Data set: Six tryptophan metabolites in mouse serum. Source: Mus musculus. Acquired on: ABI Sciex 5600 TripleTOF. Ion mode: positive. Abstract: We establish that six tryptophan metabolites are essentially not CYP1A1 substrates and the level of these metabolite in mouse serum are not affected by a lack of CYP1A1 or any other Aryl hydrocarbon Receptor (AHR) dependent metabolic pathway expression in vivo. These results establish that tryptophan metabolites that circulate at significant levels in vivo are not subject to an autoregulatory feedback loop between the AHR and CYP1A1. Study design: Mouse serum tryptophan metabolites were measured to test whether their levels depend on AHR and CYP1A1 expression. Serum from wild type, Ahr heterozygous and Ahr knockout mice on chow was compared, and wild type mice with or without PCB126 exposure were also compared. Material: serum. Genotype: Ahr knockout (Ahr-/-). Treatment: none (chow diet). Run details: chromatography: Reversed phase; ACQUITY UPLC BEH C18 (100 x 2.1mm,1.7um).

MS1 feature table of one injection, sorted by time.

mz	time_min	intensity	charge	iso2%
769.4471	7.21	2.5e2	-	-
361.1841	7.21	1.8e2	-	-
255.0645	7.21	1.3e2	-	-
357.0059	7.21	1.3e2	-	-
279.0947	7.21	9.7e1	-	-
277.0494	7.25	3.1e2	-	-
886.0137	7.25	2.4e2	2	-
713.4108	7.25	2.2e2	1	-
594.8477	7.25	1.8e2	-	-
753.9395	7.30	4.2e2	2	-
177.0902	7.30	2.3e2	-	-
460.3122	7.34	4.9e2	-	-
443.2854	7.34	4.0e2	-	-
488.3439	7.34	3.0e2	-	-
463.2531	7.34	1.5e2	-	-
488.3094	7.34	9.1e1	-	-
809.4729	7.38	3.8e2	2	-
650.3819	7.38	3.7e2	-	-
273.1666	7.38	3.5e2	-	-
655.7340	7.38	1.6e2	3	-
683.4319	7.38	1.5e2	-	-
865.0098	7.43	5.5e2	-	-
942.0497	7.43	3.0e2	-	-
530.2805	7.43	2.9e2	-	-
769.9486	7.43	2.0e2	-	-
693.4235	7.43	1.6e2	-	-
173.0785	7.43	9.9e1	-	-
479.2481	7.47	4.3e2	-	-
55.0080	7.47	1.7e2	-	-
341.1107	7.51	9.3e2	-	-
301.1187	7.51	8.9e2	-	-
297.1319	7.51	4.6e2	-	-
761.4515	7.51	4.2e2	-	-
140.0677	7.51	4.0e2	-	-
831.4777	7.51	3.8e2	-	-
935.5475	7.51	2.6e2	-	-
920.5378	7.56	7.2e2	2	-
705.4119	7.56	6.2e2	2	-
816.4795	7.56	5.9e2	2	-
321.1338	7.56	4.6e2	-	-
255.0583	7.56	4.5e2	-	-
942.5445	7.56	3.5e2	-	-
906.5190	7.56	3.4e2	-	-
687.4265	7.56	3.4e2	-	-
369.2478	7.56	3.2e2	-	-
599.3720	7.56	2.6e2	-	-
863.8334	7.56	1.9e2	-	-
983.5854	7.60	8.1e2	-	-
941.5542	7.60	5.4e2	-	-
253.1049	7.60	5.4e2	-	-
863.5045	7.60	4.9e2	-	-
880.5163	7.60	4.8e2	-	-
291.1200	7.60	1.5e2	-	-
109.1007	7.64	7.6e2	-	-
287.0563	7.64	7.5e2	-	-
157.0854	7.64	7.2e2	-	-
927.5402	7.64	4.4e2	1	-
944.5411	7.64	4.2e2	-	-
979.8870	7.64	3.5e2	-	-
925.5368	7.64	2.1e2	-	-
927.5544	7.69	6.5e2	2	-
900.5275	7.69	1.7e2	-	-
271.0879	7.73	7.4e2	-	-
289.0569	7.73	4.5e2	-	-
332.0562	7.73	3.7e2	-	-
317.1919	7.73	2.6e2	-	-
872.5138	7.77	8.8e2	-	-
741.9520	7.77	7.2e2	-	-
849.1735	7.77	5.0e2	-	-
936.5637	7.77	4.7e2	-	-
983.0821	7.77	4.1e2	-	-
820.8718	7.77	4.1e2	-	-
990.0884	7.77	3.8e2	-	-
430.3009	7.77	3.4e2	-	-
881.1862	7.77	3.3e2	-	-
413.2699	7.81	5.1e2	-	-
866.5139	7.81	4.7e2	-	-
984.0880	7.81	4.2e2	-	-
825.5083	7.81	4.0e2	-	-
863.5175	7.81	3.7e2	-	-
935.5528	7.81	3.3e2	-	-
752.1392	7.81	3.1e2	-	-
993.8124	7.81	3.0e2	-	-
236.1672	7.81	2.9e2	-	-
553.3194	7.86	1.1e3	-	-
900.5627	7.86	2.5e2	-	-
984.5904	7.86	2.4e2	-	-
871.5244	7.86	1.9e2	-	-
241.1412	7.90	8.7e2	-	-
973.5852	7.90	3.6e2	-	-
987.4859	7.90	3.1e2	-	-
882.5397	7.90	3.0e2	-	-
881.0381	7.90	2.8e2	2	-
909.0584	7.90	2.6e2	-	-
936.8254	7.90	2.2e2	-	-
922.5471	7.99	2.9e2	-	-
974.1951	8.03	3.8e2	-	-
361.2202	8.03	3.7e2	-	-
949.5809	8.03	3.3e2	1	61
474.3273	8.03	2.9e2	-	-
990.5976	8.03	2.5e2	-	-
974.3853	8.03	2.2e2	-	-
948.5605	8.03	1.9e2	-	-
597.3457	8.07	1.0e3	-	-
299.1462	8.07	9.1e2	-	-
925.5707	8.07	6.1e2	-	-
335.1281	8.07	5.1e2	-	-
904.8888	8.07	4.5e2	-	-
959.5607	8.07	3.8e2	1	-
996.5884	8.07	3.4e2	1	-
968.5748	8.07	3.4e2	1	-
939.5802	8.07	3.3e2	-	-
457.3015	8.07	3.3e2	-	-
897.5601	8.07	3.1e2	-	-
993.6028	8.07	3.0e2	1	-
894.5525	8.07	2.6e2	-	-
786.7409	8.07	2.3e2	-	-
869.7963	8.07	2.2e2	2	-
986.1871	8.07	1.8e2	-	-
980.3394	8.07	1.8e2	-	-
944.5495	8.07	1.7e2	-	-
996.6019	8.12	4.1e2	1	-
310.1681	8.12	2.7e2	-	-
987.6051	8.12	2.6e2	-	-
239.1255	8.12	2.4e2	-	-
975.5749	8.12	2.4e2	-	-
820.5058	8.12	1.4e2	-	-
546.2459	8.16	5.6e2	-	-
959.5769	8.16	3.5e2	1	-
971.3984	8.16	3.5e2	-	-
842.5254	8.16	2.9e2	-	-
987.5796	8.16	2.8e2	-	-
974.6019	8.16	2.5e2	-	-
987.7856	8.16	2.4e2	-	-
968.6007	8.16	2.3e2	-	-
953.0873	8.16	2.3e2	-	-
992.6202	8.16	2.3e2	-	-
923.5557	8.16	2.1e2	-	-
186.2215	8.20	4.2e2	-	-
947.5619	8.20	1.8e2	-	-
967.5860	8.20	1.6e2	-	-
964.5868	8.25	1.7e2	3	-
960.3929	8.25	1.6e2	-	-
874.3421	8.25	1.3e2	-	-
82.9961	8.25	7.8e1	-	-
523.3088	8.29	1.1e3	1	-
112.9553	8.29	6.5e2	-	-
405.2471	8.29	6.5e2	1	-
532.2944	8.29	6.5e2	-	-
501.3262	8.29	3.5e2	-	-
873.5420	8.29	3.3e2	-	-
518.3527	8.29	3.1e2	-	-
965.2019	8.29	3.0e2	-	-
367.0230	8.29	2.8e2	-	-
981.6038	8.29	2.8e2	-	-
416.9948	8.29	2.6e2	-	-
959.9855	8.29	2.6e2	-	-
896.1539	8.29	2.4e2	-	-
985.6052	8.29	2.4e2	-	-
973.5973	8.29	2.3e2	-	-
255.1209	8.29	2.1e2	-	-
965.0779	8.29	1.9e2	2	-
963.5751	8.29	1.7e2	-	-
223.0950	8.29	1.4e2	-	-
124.0865	8.29	1.1e2	-	-
195.0990	8.33	1.1e3	-	-
227.1276	8.33	4.3e2	-	-
901.5592	8.33	1.2e2	-	-
962.3972	8.33	1.1e2	-	-
68.9931	8.33	9.0e1	-	-
151.1115	8.38	2.1e2	-	-
215.1278	8.38	1.9e2	-	-
179.1071	8.38	1.4e2	-	-
976.7755	8.38	1.3e2	-	-
968.7943	8.38	1.2e2	-	-
327.1778	8.42	9.5e2	-	-
313.1625	8.42	5.3e2	-	-
351.0171	8.42	4.7e2	-	-
967.7963	8.42	1.2e2	-	-
820.8775	8.42	1.1e2	-	-
985.4016	8.46	2.4e2	-	-
141.9582	8.46	2.4e2	-	-
918.5780	8.46	1.9e2	-	-
239.0900	8.46	1.9e2	-	-
968.5871	8.46	1.8e2	-	-
208.9444	8.46	1.7e2	-	-
394.9795	8.46	1.2e2	-	-
163.0764	8.46	1.2e2	-	-
72.9370	8.46	9.9e1	-	-
143.9588	8.46	9.5e1	-	-
281.1363	8.51	1.2e3	-	-
685.3971	8.51	2.9e2	-	-
113.9625	8.51	1.3e2	-	-
55.9340	8.51	8.9e1	-	-
249.1097	8.55	1.1e3	-	-
567.3355	8.55	1.0e3	1	-
562.3797	8.55	3.1e2	-	-
444.3151	8.55	2.3e2	-	-
213.1100	8.55	1.6e2	-	-
157.1222	8.59	6.9e2	-	-
